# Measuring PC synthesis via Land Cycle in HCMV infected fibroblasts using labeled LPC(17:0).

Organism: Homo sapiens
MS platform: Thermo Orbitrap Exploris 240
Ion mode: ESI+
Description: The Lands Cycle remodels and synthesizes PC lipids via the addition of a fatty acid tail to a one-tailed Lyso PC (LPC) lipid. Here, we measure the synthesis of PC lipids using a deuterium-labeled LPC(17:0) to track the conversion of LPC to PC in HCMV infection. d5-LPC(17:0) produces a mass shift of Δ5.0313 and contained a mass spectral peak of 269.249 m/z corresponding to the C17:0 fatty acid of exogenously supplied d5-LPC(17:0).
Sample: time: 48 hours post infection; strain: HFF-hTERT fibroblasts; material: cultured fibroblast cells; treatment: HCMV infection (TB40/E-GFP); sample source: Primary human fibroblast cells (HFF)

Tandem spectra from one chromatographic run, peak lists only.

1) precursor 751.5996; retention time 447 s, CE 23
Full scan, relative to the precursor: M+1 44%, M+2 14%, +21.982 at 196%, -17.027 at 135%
mass & I(rel) \\
751.5993 & 24 \\
184.0732 & 100 \\

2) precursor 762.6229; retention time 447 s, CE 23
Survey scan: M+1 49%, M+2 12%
mass & I(rel) \\
762.6196 & 100 \\
577.5189 & 2 \\
498.3780 & 4 \\
186.0775 & 3 \\
185.0770 & 8 \\
184.0732 & 39 \\
100.1120 & 2 \\

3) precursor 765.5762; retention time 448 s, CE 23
mass & I(rel) \\
184.0732 & 100 \\
102.1277 & 7 \\

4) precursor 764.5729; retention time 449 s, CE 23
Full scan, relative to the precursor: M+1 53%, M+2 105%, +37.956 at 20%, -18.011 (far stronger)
mass & I(rel) \\
184.0732 & 100 \\

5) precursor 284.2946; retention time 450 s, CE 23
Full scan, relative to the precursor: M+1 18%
mass & I(rel) \\
284.2946 & 100 \\

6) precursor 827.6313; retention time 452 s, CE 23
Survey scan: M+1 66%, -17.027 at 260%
mass & I(rel) \\
827.6293 & 23 \\
184.0731 & 100 \\

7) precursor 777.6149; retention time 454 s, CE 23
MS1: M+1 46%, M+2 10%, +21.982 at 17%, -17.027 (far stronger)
mass & I(rel) \\
777.6147 & 24 \\
184.0732 & 100 \\

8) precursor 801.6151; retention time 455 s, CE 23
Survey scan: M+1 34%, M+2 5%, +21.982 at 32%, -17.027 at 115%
mass & I(rel) \\
801.6146 & 23 \\
184.0732 & 100 \\

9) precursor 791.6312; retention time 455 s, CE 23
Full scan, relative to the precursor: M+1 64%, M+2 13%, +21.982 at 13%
mass & I(rel) \\
791.6285 & 23 \\
748.4954 & 5 \\
651.5330 & 8 \\
650.5189 & 6 \\
606.5530 & 8 \\
184.0731 & 100 \\

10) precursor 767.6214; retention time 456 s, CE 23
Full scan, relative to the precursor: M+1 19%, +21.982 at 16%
mass & I(rel) \\
627.5339 & 100 \\
341.3051 & 17 \\
185.0770 & 4 \\
184.0734 & 34 \\

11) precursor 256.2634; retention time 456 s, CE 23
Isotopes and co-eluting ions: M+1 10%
mass & I(rel) \\
256.2632 & 100 \\

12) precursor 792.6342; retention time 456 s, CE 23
mass & I(rel) \\
792.6445 & 14 \\
651.5334 & 33 \\
185.0770 & 8 \\
184.0732 & 100 \\

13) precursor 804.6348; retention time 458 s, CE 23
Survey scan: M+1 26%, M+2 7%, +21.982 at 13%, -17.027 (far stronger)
mass & I(rel) \\
804.6353 & 26 \\
185.0770 & 13 \\
184.0732 & 100 \\

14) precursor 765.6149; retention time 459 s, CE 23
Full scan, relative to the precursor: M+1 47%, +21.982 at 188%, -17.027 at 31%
mass & I(rel) \\
765.6151 & 25 \\
184.0732 & 100 \\

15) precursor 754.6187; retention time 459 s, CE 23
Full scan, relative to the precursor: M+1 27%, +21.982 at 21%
mass & I(rel) \\
754.6171 & 43 \\
711.4921 & 25 \\
613.5155 & 22 \\
591.5336 & 7 \\
185.0769 & 13 \\
184.0731 & 100 \\
164.0083 & 27 \\

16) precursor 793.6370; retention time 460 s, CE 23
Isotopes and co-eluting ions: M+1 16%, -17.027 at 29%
mass & I(rel) \\
793.6454 & 17 \\
653.5492 & 5 \\
186.0776 & 5 \\
185.0769 & 15 \\
184.0732 & 100 \\

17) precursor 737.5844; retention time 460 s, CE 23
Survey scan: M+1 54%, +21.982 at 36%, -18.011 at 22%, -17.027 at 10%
mass & I(rel) \\
596.5652 & 100 \\
361.2736 & 9 \\
184.0733 & 5 \\

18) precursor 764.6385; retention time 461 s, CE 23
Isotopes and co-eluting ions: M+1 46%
mass & I(rel) \\
764.6386 & 100 \\
623.5389 & 4 \\
500.3941 & 5 \\
387.2892 & 4 \\
184.0732 & 31 \\

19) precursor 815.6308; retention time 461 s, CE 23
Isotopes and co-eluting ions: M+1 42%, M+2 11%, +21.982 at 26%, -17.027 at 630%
mass & I(rel) \\
815.6307 & 26 \\
184.0732 & 100 \\

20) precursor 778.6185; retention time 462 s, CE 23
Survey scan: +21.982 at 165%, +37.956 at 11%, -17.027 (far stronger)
mass & I(rel) \\
184.0732 & 100 \\

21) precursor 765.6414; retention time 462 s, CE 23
mass & I(rel) \\
184.0731 & 100 \\

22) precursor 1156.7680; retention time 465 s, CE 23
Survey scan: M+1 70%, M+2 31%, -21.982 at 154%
mass & I(rel) \\
1156.7677 & 100 \\

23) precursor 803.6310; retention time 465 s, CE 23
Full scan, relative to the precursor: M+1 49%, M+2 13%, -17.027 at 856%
mass & I(rel) \\
803.6293 & 27 \\
184.0732 & 100 \\

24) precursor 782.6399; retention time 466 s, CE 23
mass & I(rel) \\
782.6387 & 17 \\
723.4914 & 33 \\
641.5494 & 18 \\
599.5004 & 18 \\
186.0777 & 14 \\
185.0769 & 18 \\
184.0733 & 100 \\
146.9818 & 7 \\
86.0964 & 4 \\

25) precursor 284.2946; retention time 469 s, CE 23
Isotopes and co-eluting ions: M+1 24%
mass & I(rel) \\
284.2946 & 100 \\

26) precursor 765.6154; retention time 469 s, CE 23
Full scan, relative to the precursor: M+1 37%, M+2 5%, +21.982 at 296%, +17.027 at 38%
mass & I(rel) \\
765.6200 & 28 \\
184.0731 & 100 \\

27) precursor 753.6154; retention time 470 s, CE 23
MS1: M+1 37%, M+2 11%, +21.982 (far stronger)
mass & I(rel) \\
753.6161 & 30 \\
390.3088 & 4 \\
364.2926 & 11 \\
363.2895 & 13 \\
362.2774 & 7 \\
361.2739 & 4 \\
184.0733 & 100 \\

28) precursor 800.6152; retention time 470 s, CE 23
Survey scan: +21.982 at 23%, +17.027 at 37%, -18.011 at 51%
mass & I(rel) \\
800.6145 & 27 \\
185.0769 & 5 \\
184.0732 & 100 \\

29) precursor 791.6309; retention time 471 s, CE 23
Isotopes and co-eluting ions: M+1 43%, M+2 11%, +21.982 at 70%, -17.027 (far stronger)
mass & I(rel) \\
791.6319 & 23 \\
606.5530 & 7 \\
184.0733 & 100 \\

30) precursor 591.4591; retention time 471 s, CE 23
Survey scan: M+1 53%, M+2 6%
mass & I(rel) \\
591.4583 & 100 \\
